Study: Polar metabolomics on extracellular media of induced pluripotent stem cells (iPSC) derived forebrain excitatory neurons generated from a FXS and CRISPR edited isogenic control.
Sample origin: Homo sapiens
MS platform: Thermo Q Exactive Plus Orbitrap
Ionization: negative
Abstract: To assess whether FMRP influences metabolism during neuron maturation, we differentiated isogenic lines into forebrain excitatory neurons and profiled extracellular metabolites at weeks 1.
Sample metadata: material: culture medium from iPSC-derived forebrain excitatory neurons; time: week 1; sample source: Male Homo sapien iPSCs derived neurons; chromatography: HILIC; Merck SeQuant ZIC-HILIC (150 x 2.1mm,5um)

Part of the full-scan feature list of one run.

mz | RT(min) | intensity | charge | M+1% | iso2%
152.038 | 1.83 | 3.9e4 | - | - | -
151.039 | 1.83 | 3.7e4 | - | - | -
312.172 | 1.86 | 7.6e4 | - | - | -
353.200 | 1.86 | 3.1e4 | 1 | 14 | -
309.174 | 1.86 | 5.7e4 | 1 | 17 | -
122.966 | 1.88 | 4.8e4 | - | - | -
163.050 | 1.88 | 4.1e4 | - | - | -
117.020 | 1.90 | 2.1e5 | - | - | -
175.025 | 1.90 | 5.5e4 | - | - | -
121.003 | 1.90 | 5.5e4 | - | - | -
197.057 | 1.90 | 5.2e4 | - | - | -
92.013 | 1.90 | 4.9e4 | - | - | -
174.030 | 1.90 | 4.1e4 | - | - | -
93.019 | 1.90 | 3.9e4 | - | - | -
127.014 | 1.90 | 3.7e4 | - | - | -
167.045 | 1.90 | 3.5e4 | - | - | -
260.115 | 1.90 | 3.5e4 | - | - | -
99.925 | 1.90 | 3.4e4 | - | - | -
229.092 | 1.90 | 3.0e4 | - | - | -
247.095 | 1.90 | 3.0e4 | - | - | -
93.027 | 1.93 | 5.0e4 | - | - | -
447.135 | 1.93 | 4.8e4 | 1 | 23 | -
313.079 | 1.93 | 3.2e4 | - | - | -
297.244 | 1.95 | 6.1e4 | - | - | -
155.045 | 1.95 | 5.0e4 | - | - | -
251.202 | 1.95 | 5.0e4 | - | - | -
252.074 | 1.95 | 4.7e4 | - | - | -
437.241 | 1.95 | 3.9e4 | - | - | -
494.145 | 1.95 | 3.1e4 | - | - | -
375.249 | 1.96 | 2.3e5 | 1 | 15 | -
241.217 | 1.96 | 9.5e4 | - | - | -
530.104 | 1.96 | 5.4e4 | - | - | -
285.135 | 1.96 | 2.9e4 | - | - | -
269.131 | 1.98 | 1.6e5 | 1 | 14 | -
134.894 | 1.98 | 1.2e5 | - | - | -
249.186 | 1.98 | 8.2e4 | - | - | -
253.217 | 1.98 | 7.5e4 | 1 | 10 | -
295.228 | 1.98 | 6.3e4 | - | - | -
220.084 | 1.98 | 6.2e4 | - | - | -
353.049 | 1.98 | 5.0e4 | - | - | -
213.186 | 2.00 | 1.2e5 | - | - | -
171.102 | 2.00 | 6.3e4 | - | - | -
233.155 | 2.00 | 5.7e4 | - | - | -
143.070 | 2.00 | 4.8e4 | - | - | -
241.181 | 2.00 | 4.4e4 | - | - | -
239.129 | 2.00 | 3.4e4 | - | - | -
255.197 | 2.00 | 3.2e4 | - | - | -
71.012 | 2.00 | 3.2e4 | - | - | -
268.068 | 2.00 | 3.1e4 | - | - | -
239.202 | 2.00 | 2.8e4 | - | - | -
241.072 | 2.01 | 1.4e5 | - | - | -
223.028 | 2.01 | 5.3e4 | - | - | -
311.223 | 2.01 | 4.2e4 | - | - | -
269.212 | 2.02 | 9.5e4 | - | - | -
225.186 | 2.02 | 8.4e4 | - | - | -
255.087 | 2.02 | 6.5e4 | - | - | -
367.065 | 2.05 | 2.0e5 | - | - | -
234.063 | 2.05 | 1.4e5 | - | - | -
135.044 | 2.05 | 9.7e4 | - | - | -
205.092 | 2.05 | 7.4e4 | - | - | -
679.217 | 2.05 | 1.5e5 | - | - | -
78.956 | 2.07 | 2.5e5 | - | - | -
97.161 | 2.07 | 1.3e5 | - | - | -
104.141 | 2.10 | 2.2e5 | - | - | -
211.133 | 2.10 | 1.6e5 | - | - | -
104.366 | 2.10 | 7.5e4 | - | - | -
490.111 | 2.10 | 2.0e5 | - | - | -
469.459 | 2.10 | 1.7e5 | - | - | -
117.284 | 2.12 | 1.9e5 | - | - | -
253.145 | 2.12 | 1.5e5 | - | - | -
185.154 | 2.12 | 1.4e5 | - | - | -
266.116 | 2.12 | 9.9e4 | - | - | -
131.043 | 2.12 | 8.5e4 | - | - | -
104.024 | 2.14 | 1.5e5 | - | - | -
263.033 | 2.14 | 1.3e5 | - | - | -
270.207 | 2.17 | 1.2e5 | - | - | -
209.154 | 2.17 | 9.0e4 | - | - | -
241.217 | 2.17 | 7.4e4 | - | - | -
281.044 | 2.17 | 5.2e4 | - | - | -
326.188 | 2.17 | 3.8e4 | - | - | -
454.115 | 2.19 | 1.9e5 | - | - | -
155.107 | 2.19 | 9.6e4 | - | - | -
359.190 | 2.19 | 6.9e4 | - | - | -
269.212 | 2.21 | 5.7e4 | - | - | -
199.081 | 2.21 | 4.3e4 | - | - | -
421.073 | 2.21 | 4.3e4 | - | - | -
569.057 | 2.22 | 1.3e5 | - | - | -
468.462 | 2.22 | 1.1e5 | - | - | -
163.075 | 2.24 | 1.7e5 | - | - | -
256.192 | 2.24 | 6.3e4 | - | - | -
468.017 | 2.24 | 6.4e4 | - | - | -
456.131 | 2.24 | 5.1e4 | - | - | -
84.027 | 2.26 | 1.5e5 | - | - | -
137.054 | 2.26 | 8.2e4 | - | - | -
72.992 | 2.26 | 7.2e4 | - | - | -
116.034 | 2.26 | 6.6e4 | - | - | -
119.048 | 2.26 | 6.4e4 | - | - | -
141.091 | 2.26 | 6.1e4 | - | - | -
164.065 | 2.26 | 6.1e4 | - | - | -
125.071 | 2.26 | 5.7e4 | - | - | -
